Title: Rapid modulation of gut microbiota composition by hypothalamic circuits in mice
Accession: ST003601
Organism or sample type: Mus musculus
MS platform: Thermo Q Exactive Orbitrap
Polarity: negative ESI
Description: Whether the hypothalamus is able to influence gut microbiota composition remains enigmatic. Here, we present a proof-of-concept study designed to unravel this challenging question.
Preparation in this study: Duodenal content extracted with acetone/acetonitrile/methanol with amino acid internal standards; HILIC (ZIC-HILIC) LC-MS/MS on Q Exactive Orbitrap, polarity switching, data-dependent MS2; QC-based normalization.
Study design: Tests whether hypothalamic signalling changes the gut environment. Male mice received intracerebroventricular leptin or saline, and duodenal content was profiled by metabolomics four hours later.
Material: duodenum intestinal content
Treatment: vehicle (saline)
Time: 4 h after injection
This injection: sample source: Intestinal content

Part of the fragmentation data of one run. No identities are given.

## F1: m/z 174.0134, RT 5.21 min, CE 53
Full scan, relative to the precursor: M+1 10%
66.3695 = 52; 91.9920 = 100; 98.4896 = 53; 105.7324 = 57
108.6725 = 58; 118.6510 = 54

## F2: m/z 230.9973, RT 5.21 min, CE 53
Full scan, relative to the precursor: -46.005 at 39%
53.9265 = 12; 68.9959 = 100; 131.1755 = 15; 151.0415 = 23

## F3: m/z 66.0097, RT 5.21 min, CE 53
50.5375 = 2; 55.7595 = 1; 55.8563 = 2; 60.0702 = 1
66.0098 = 100

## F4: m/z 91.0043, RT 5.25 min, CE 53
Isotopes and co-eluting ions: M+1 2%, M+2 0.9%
52.7602 = 81; 82.8809 = 100

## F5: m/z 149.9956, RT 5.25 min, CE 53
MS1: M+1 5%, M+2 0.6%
56.9758 = 23; 106.0062 = 83; 106.9459 = 33; 112.8758 = 32
113.0855 = 37; 149.9958 = 100

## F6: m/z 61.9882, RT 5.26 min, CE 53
61.9883 = 100

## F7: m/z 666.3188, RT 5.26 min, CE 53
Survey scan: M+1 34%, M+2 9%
79.9578 = 100; 80.9657 = 15; 106.9821 = 10; 514.2843 = 13
515.2877 = 64

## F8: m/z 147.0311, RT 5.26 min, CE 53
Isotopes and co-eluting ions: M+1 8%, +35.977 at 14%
57.0346 = 26; 61.9958 = 22; 91.9895 = 100; 129.0209 = 41

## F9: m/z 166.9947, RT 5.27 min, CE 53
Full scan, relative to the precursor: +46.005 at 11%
66.1684 = 36; 67.3398 = 28; 68.9959 = 100; 69.5485 = 30
71.5433 = 31; 73.7060 = 38; 91.9928 = 65; 100.2674 = 32

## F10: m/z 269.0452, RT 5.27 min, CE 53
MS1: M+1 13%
65.0035 = 54; 91.9935 = 90; 98.0273 = 39; 269.0471 = 100

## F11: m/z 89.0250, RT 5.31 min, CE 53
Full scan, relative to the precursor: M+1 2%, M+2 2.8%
71.0139 = 3; 84.9504 = 1; 87.0094 = 2; 89.0251 = 100

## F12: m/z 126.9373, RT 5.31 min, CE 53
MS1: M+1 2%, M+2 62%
52.7259 = 12; 65.3159 = 10; 72.3817 = 11; 82.9465 = 100
91.9909 = 13; 94.1165 = 10

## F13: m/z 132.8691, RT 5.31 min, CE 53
68.9959 = 100; 91.9919 = 33; 92.0611 = 7; 97.9887 = 7
106.8643 = 6; 112.9871 = 13; 132.8694 = 53

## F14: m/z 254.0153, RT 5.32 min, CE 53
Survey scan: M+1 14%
61.9884 = 100; 76.0264 = 11; 91.9900 = 13; 109.1290 = 9
230.9592 = 10

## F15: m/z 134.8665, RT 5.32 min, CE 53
52.9889 = 11; 65.0146 = 15; 89.0250 = 21; 91.9921 = 32
92.0262 = 42; 134.8671 = 100

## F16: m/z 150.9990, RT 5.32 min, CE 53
65.9987 = 15; 75.0035 = 5; 91.9919 = 8; 99.8648 = 5
108.0216 = 100; 126.0321 = 18

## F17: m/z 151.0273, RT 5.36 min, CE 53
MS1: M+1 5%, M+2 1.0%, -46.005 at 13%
52.9263 = 6; 57.0156 = 7; 65.9986 = 18; 91.9895 = 30
92.8741 = 6; 108.0215 = 61; 109.9299 = 7; 112.9669 = 7
137.1132 = 8; 151.0273 = 100

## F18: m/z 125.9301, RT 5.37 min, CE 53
55.1332 = 40; 55.3551 = 44; 57.9979 = 45; 71.4523 = 42
80.7751 = 58; 86.4406 = 48; 91.9911 = 84; 96.4697 = 49
98.3406 = 48; 100.5818 = 45; 125.9306 = 100

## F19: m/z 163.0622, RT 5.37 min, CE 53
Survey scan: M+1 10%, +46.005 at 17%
51.3997 = 78; 56.3957 = 70; 63.2873 = 70; 71.0140 = 83
91.9902 = 100; 101.4676 = 87; 125.6093 = 90

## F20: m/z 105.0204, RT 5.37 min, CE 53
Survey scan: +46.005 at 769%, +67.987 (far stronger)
51.8445 = 41; 57.0227 = 48; 63.8827 = 46; 71.5577 = 48
86.7247 = 58; 105.0206 = 100

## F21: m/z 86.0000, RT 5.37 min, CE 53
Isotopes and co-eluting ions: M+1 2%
68.2339 = 100

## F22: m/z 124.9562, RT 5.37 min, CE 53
52.1723 = 10; 70.6274 = 10; 86.8429 = 12; 91.9895 = 27
91.9945 = 18; 96.9612 = 100; 112.6226 = 12

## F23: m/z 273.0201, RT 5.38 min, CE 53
68.9959 = 100; 75.0983 = 27; 89.8751 = 28; 91.9911 = 77
99.1061 = 30; 100.9568 = 30; 214.1256 = 31; 250.1678 = 34

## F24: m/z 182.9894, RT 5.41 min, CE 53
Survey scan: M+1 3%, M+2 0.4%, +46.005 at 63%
68.9958 = 100; 112.9871 = 24

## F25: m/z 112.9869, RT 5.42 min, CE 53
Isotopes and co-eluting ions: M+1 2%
68.9958 = 100; 112.9869 = 4

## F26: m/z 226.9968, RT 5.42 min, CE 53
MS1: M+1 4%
53.2337 = 78; 69.5024 = 78; 70.5350 = 76; 75.0858 = 77
191.8442 = 100; 224.6175 = 77

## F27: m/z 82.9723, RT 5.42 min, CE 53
50.6438 = 100; 54.4834 = 86; 58.3468 = 78; 68.8208 = 98
73.7432 = 93

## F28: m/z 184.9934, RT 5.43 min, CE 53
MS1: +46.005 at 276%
68.9960 = 100; 84.9794 = 24; 91.9909 = 29; 114.9915 = 28

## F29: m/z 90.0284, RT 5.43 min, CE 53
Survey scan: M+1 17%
56.5089 = 30; 57.6333 = 28; 71.9291 = 28; 80.9603 = 27
83.4418 = 32; 85.6802 = 27; 90.0287 = 100

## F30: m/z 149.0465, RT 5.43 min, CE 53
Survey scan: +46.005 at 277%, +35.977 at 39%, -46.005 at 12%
59.0138 = 90; 91.9914 = 100; 114.9915 = 83; 129.0949 = 84

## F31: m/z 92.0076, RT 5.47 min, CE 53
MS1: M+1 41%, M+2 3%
50.8960 = 100; 54.2366 = 83

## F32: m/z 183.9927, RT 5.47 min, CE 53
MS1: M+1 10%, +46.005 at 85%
68.9959 = 100; 69.9992 = 39; 91.9915 = 17; 112.9872 = 4
113.9906 = 19

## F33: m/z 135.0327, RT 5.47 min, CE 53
57.0242 = 35; 89.0253 = 80; 91.9928 = 80; 92.0263 = 100
135.0327 = 61

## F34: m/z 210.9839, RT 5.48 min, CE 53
59.9791 = 77; 68.9960 = 100; 91.9926 = 97; 149.8821 = 92
193.1978 = 85

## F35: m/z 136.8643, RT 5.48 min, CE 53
54.5087 = 46; 57.2397 = 46; 75.7952 = 52; 82.0803 = 46
86.7303 = 57; 93.0351 = 65; 106.8220 = 55; 136.8643 = 100

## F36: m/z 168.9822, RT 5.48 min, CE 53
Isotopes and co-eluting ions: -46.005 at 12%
53.0793 = 22; 54.8322 = 21; 56.3827 = 19; 59.1279 = 21
79.6166 = 22; 85.5200 = 27; 96.9615 = 100; 117.2854 = 30
125.9820 = 25; 149.3580 = 27

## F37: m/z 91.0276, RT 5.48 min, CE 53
83.9298 = 100; 86.3528 = 93

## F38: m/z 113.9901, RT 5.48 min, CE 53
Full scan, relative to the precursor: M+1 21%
52.9819 = 49; 68.9960 = 100; 69.9992 = 96; 74.9675 = 78
91.9912 = 73

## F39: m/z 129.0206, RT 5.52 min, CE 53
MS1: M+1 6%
63.9409 = 24; 84.9439 = 55; 85.0303 = 100; 90.0910 = 26

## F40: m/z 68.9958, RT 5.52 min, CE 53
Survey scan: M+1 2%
50.7087 = 100

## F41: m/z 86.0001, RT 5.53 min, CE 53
50.8547 = 8; 86.0002 = 100

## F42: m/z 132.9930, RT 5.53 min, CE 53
68.9958 = 100; 95.9578 = 9; 100.0725 = 8; 112.9873 = 15

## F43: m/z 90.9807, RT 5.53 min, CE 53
56.1760 = 86; 87.5215 = 97; 88.2564 = 100

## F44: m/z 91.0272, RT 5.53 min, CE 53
56.3365 = 91; 63.4779 = 100; 68.4085 = 90; 70.3766 = 100

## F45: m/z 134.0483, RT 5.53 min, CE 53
62.0087 = 13; 91.9922 = 100; 107.0372 = 17; 116.8810 = 15
126.1398 = 16; 134.0490 = 25

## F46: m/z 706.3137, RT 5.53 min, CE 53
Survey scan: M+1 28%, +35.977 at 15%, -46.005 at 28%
63.9670 = 8; 70.9972 = 8; 79.9578 = 100; 80.9657 = 18
91.9893 = 36; 181.8107 = 9; 286.8630 = 10; 411.3082 = 10
426.2908 = 10; 514.2860 = 56; 518.9882 = 12

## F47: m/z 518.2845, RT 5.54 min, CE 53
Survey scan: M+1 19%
73.0168 = 11; 79.9578 = 14; 81.9535 = 72; 81.9619 = 18
91.9903 = 43; 142.8611 = 14; 244.2571 = 12; 291.1207 = 11
403.7089 = 11; 480.3151 = 12; 518.2871 = 100

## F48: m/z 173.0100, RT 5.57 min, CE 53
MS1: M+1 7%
50.7954 = 11; 58.1764 = 10; 66.2910 = 10; 68.8714 = 9
85.0300 = 100; 96.6059 = 11; 129.0201 = 14; 143.8540 = 12

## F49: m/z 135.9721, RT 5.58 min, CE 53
78.4352 = 15; 80.9659 = 34; 102.0299 = 17; 135.9722 = 100

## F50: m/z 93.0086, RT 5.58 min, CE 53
65.0148 = 80; 67.9503 = 34; 72.0159 = 34; 72.0198 = 36
93.0103 = 100

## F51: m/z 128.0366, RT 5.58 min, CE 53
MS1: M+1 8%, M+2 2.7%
59.1404 = 18; 60.2756 = 19; 60.9672 = 19; 61.2304 = 20
61.5090 = 23; 61.9399 = 25; 92.2070 = 20; 103.3223 = 23
111.2771 = 27; 128.0368 = 100
